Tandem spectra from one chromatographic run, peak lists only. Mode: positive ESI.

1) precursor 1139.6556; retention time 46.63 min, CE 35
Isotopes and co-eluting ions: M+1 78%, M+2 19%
1081.5245 100
1121.5857 41
1010.5802 4
1082.5823 3
1053.6937 3

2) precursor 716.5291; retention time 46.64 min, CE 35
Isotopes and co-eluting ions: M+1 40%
575.3962 100

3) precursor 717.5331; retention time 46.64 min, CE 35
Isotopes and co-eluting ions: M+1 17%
576.3912 100

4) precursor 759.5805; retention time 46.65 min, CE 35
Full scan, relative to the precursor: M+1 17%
478.3167 100
496.3596 86
503.2794 64
502.3604 55
479.4467 49
600.5943 45
630.7133 44
497.3130 33
481.3093 29
521.2556 25
575.3082 25
713.4078 21
558.3512 21
519.6876 17
618.5731 15
433.1729 14
740.2105 14
579.7589 12

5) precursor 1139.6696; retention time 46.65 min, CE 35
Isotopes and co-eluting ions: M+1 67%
1081.5551 100
1121.5242 38
1010.4991 4
1082.5623 4
1053.5413 3

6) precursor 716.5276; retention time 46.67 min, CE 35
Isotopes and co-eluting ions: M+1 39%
575.4637 100

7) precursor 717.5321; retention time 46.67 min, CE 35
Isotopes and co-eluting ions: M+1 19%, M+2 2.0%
576.3301 100

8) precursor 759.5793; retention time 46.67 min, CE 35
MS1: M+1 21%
497.3832 100
503.2104 94
502.3044 92
496.4293 89
479.3820 68
691.4651 50
576.5060 37
630.5839 29
547.4230 25
737.3924 24
678.9101 23
319.9832 22
398.9392 20
455.3977 19
281.3295 17
282.2415 17
481.0688 16
263.2243 15

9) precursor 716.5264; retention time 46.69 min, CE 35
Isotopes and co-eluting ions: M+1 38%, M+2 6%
575.5412 100

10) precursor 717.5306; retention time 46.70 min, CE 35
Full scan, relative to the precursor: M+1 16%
576.4760 100
575.7092 18

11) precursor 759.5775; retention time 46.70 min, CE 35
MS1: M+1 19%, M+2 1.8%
502.3746 100
503.2822 84
496.4703 35
481.4982 27
471.4017 25
691.3181 25
656.7490 24
663.4391 20
637.2991 19
660.5349 17
479.4965 16
416.1038 15
575.4157 13
281.8686 12
519.1436 11
741.0369 11
426.4193 10
521.6319 9

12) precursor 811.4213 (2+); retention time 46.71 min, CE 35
736.9360 100
680.2432 39
788.5445 20
1165.5132 16
681.0148 15
666.2054 10
722.8565 10
728.0314 9
737.8738 8
1066.5186 6
793.7289 6
1065.5586 6
1164.5056 5
1222.4983 5
667.0015 5
1166.4890 4
794.6652 3

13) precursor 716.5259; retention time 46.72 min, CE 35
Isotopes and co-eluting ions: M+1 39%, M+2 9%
575.4228 100

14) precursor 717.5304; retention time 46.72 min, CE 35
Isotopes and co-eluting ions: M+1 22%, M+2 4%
576.3373 100

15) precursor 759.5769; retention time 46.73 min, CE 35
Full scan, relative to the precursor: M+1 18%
502.3604 100
503.3943 67
609.6049 64
496.5024 42
478.5439 37
744.0164 30
575.6627 27
497.3478 21
481.2012 19
281.0516 17
567.9561 16
574.4341 15
521.4642 14
665.6685 14
543.1868 14
520.3004 13
578.5627 13
630.3161 12

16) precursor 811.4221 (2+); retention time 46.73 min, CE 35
736.6731 100
680.1588 50
737.4443 20
788.2054 17
666.1399 13
1164.5178 13
1165.5022 13
723.1590 8
680.9596 7
722.4868 7
793.9789 7
793.2379 7
1222.5311 6
1066.4518 6
1065.4143 5
1221.5073 4
788.9962 4
1166.4943 4

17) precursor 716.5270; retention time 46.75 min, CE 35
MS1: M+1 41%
575.4526 100

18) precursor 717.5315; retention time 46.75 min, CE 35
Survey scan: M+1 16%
576.4831 100
575.7230 14

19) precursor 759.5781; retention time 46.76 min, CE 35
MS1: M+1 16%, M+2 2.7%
496.3195 100
502.3401 66
478.3469 44
497.4085 29
481.1537 25
543.5016 20
600.6622 17
479.3020 15
389.2778 15
445.5219 13
575.6631 12
576.9756 12
520.0616 11
570.9092 9
713.7010 7
603.3843 6
630.9775 6
493.5308 6

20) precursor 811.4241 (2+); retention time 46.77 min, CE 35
736.7192 100
680.4534 49
737.4190 40
1165.4961 23
788.3330 19
666.4619 13
722.8948 12
679.7563 11
793.6539 10
788.9998 9
1066.5100 8
1164.4846 8
1166.5549 7
1222.5243 7
995.4029 5
681.4069 5
723.6044 4
1221.5723 4

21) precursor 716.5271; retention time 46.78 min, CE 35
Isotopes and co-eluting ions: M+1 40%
575.5203 100

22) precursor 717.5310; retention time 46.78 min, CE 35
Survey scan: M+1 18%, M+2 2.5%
576.5142 100
575.6422 13

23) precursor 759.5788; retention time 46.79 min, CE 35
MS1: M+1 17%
478.3498 100
503.3443 62
496.2619 58
502.2764 57
497.3032 25
582.8614 24
479.3795 24
576.6297 21
498.4751 19
636.6279 18
669.4753 17
670.6878 14
575.5981 12
318.9241 11
355.0891 10
547.1385 8
639.3147 7
597.5651 7

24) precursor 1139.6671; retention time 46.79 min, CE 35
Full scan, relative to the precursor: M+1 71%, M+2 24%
1081.5002 100
1121.5453 40
1082.6511 5
1010.4821 4
1111.5703 4

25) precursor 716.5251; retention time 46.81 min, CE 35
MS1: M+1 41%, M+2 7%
575.3993 100

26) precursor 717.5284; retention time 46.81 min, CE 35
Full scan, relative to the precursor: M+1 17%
576.3218 100

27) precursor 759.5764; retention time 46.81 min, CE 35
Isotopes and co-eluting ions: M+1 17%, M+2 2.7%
478.3138 100
503.4627 99
502.5450 85
481.2270 60
496.4274 59
631.2879 37
479.3189 26
323.0228 25
443.3772 24
501.9003 22
497.2362 20
609.9828 20
576.3227 16
356.1751 15
444.1439 12
493.2956 8
723.3154 7
497.8602 7

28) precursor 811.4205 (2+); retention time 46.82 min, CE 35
736.7751 100
680.1927 47
737.3890 24
788.2872 19
1165.4913 18
680.9211 15
666.1870 15
722.8387 14
793.6392 12
789.0523 8
1164.5762 8
1222.5759 7
666.8698 6
1066.4912 6
802.0511 6
738.0242 6
1166.4773 5
794.6468 5

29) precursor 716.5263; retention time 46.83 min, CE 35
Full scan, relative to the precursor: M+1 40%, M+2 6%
575.4337 100

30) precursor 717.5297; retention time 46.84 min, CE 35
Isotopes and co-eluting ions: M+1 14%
576.4182 100
575.6285 16

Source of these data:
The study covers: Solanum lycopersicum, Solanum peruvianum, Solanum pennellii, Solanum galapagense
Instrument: LTQ-FT (Thermo Fisher Scientific)
Run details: cultivar: LA1777; tissue: fruit; organism: Solanum habrochaites
Dataset: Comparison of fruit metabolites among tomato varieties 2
